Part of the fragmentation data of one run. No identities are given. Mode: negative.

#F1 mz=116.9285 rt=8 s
116.9282:999

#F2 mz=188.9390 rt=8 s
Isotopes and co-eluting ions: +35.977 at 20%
126.9041:999

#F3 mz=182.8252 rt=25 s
101.9270:197, 136.9238:585, 138.9220:999, 180.8431:792, 182.8259:828

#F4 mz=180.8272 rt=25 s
136.9241:322, 138.9223:472, 178.8451:999

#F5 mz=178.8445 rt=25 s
178.8440:999

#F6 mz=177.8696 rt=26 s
160.8438:999

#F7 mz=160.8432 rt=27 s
160.8415:999

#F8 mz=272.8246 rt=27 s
158.8450:999, 175.8738:662

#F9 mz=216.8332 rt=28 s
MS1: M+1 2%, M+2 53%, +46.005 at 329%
172.8431:999, 174.8409:95

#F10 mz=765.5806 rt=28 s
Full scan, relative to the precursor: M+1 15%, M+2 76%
274.8248:455, 369.7734:446, 371.7763:606, 373.7691:642, 470.7316:384, 472.7274:999

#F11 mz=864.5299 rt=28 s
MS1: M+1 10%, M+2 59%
364.7487:145, 373.7733:255, 375.7722:273, 470.7265:496, 472.7273:613, 567.6789:765, 569.6722:999, 570.6317:230, 571.6757:797, 572.6368:340, 572.7775:213, 574.6287:216, 664.6316:156, 668.6183:262

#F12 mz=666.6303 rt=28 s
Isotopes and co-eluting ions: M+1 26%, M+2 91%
126.9046:845, 152.9823:711, 182.8247:999, 274.8233:941, 276.8215:768, 371.7770:960, 375.7689:749

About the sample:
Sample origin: Asparagopsis taxiformis
MS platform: Bruker timsTOF
Sampling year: 2022
Time: Fall
Material: gametophyte thalli
Run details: temp: 26; sample source: sample
Study: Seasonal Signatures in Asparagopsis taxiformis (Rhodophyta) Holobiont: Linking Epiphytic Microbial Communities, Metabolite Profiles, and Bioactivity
